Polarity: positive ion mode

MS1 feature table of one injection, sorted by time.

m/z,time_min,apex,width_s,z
1069.536,0.85,5.3e1,3,-
1003.560,0.85,5.3e1,3,-
916.614,0.85,5.0e1,2,-
186.016,0.85,4.6e1,4,-
834.605,0.85,3.9e1,3,-
642.973,0.85,3.3e1,4,-
721.599,0.85,3.1e1,3,-
820.555,0.87,7.9e1,3,-
219.023,0.87,6.0e1,5,-
285.010,0.87,3.4e1,5,-
455.111,0.88,7.3e1,3,-
353.077,0.89,9.0e1,3,-
297.077,0.89,6.2e1,12,-
174.891,0.89,4.5e1,6,-
293.058,0.90,6.9e1,2,-
223.063,0.90,2.6e1,4,-
645.973,0.90,5.6e1,4,-
784.882,0.90,5.4e1,3,-
302.023,0.90,3.6e1,3,-
680.925,0.90,2.8e1,5,-
717.860,0.91,9.4e1,3,-
644.075,0.91,9.3e1,3,-
685.922,0.91,6.4e1,3,-
554.951,0.91,4.5e1,3,-
134.043,0.91,4.3e1,12,-
249.032,0.92,7.0e1,7,-
529.970,0.92,3.9e1,4,-
258.107,0.92,3.7e1,6,-
1091.918,0.92,3.7e1,3,-
842.052,0.92,2.8e1,4,-
527.978,0.93,1.0e2,4,-
990.964,0.93,9.7e1,5,-
989.960,0.93,7.9e1,6,-
991.980,0.93,7.0e1,7,-
249.035,0.93,6.6e1,7,-
247.039,0.93,5.0e1,4,-
149.020,0.93,2.6e1,4,-
282.045,0.93,2.4e1,3,-
651.891,0.94,6.2e1,4,-
594.911,0.94,4.8e1,3,-
1124.912,0.94,4.0e1,6,-
210.939,0.94,3.7e1,3,-
785.080,0.95,5.3e1,5,-
189.036,0.95,2.9e1,9,-
177.042,0.96,9.5e1,5,-
141.018,0.96,4.1e1,4,-
499.098,0.96,2.4e1,4,-
856.074,0.96,8.9e1,7,-
460.193,0.96,6.4e1,4,-
784.088,0.96,4.9e1,5,-
665.942,0.96,4.0e1,7,-
149.930,0.96,3.1e1,15,-
937.007,0.97,9.9e1,4,-
557.107,0.97,7.9e1,5,-
410.060,0.97,7.7e1,4,-
821.066,0.97,4.9e1,5,-
992.952,0.97,4.5e1,5,-
929.025,0.97,4.4e1,4,-
823.063,0.97,3.7e1,2,-
928.014,0.97,3.7e1,5,-
623.059,0.97,3.5e1,5,-
337.083,0.97,2.9e1,3,-
670.998,0.97,2.7e1,4,-
745.138,0.98,1.0e2,4,-
344.078,0.98,1.0e2,6,-
571.086,0.98,1.0e2,5,1
505.151,0.98,9.9e1,4,-
438.048,0.98,9.7e1,3,-
233.997,0.98,9.6e1,5,-
182.028,0.98,9.0e1,6,-
840.077,0.98,8.8e1,4,-
819.097,0.98,8.8e1,4,1
958.959,0.98,7.7e1,3,-
804.117,0.98,7.2e1,4,-
652.222,0.98,7.1e1,4,-
184.017,0.98,7.1e1,8,-
822.071,0.98,6.8e1,6,-
933.002,0.98,6.7e1,4,-
555.124,0.98,6.7e1,3,-
871.053,0.98,6.2e1,4,-
899.043,0.98,6.2e1,3,-
256.076,0.98,5.2e1,3,-
1018.111,0.98,5.0e1,3,-
965.965,0.98,4.8e1,5,-
482.103,0.98,4.8e1,3,-
377.037,0.98,4.2e1,7,-
824.083,0.98,4.1e1,4,-
124.037,0.98,3.4e1,7,-
210.061,0.98,3.2e1,4,-
452.998,0.98,2.7e1,5,-
244.088,0.99,9.9e1,5,-
802.132,0.99,8.3e1,4,1
664.107,0.99,7.9e1,5,-
504.158,0.99,6.0e1,4,-
325.076,0.99,5.7e1,6,-
938.996,0.99,5.5e1,5,-
700.035,0.99,5.2e1,4,-
128.051,0.99,5.0e1,4,-
332.129,0.99,4.9e1,5,-
132.046,0.99,4.7e1,7,-
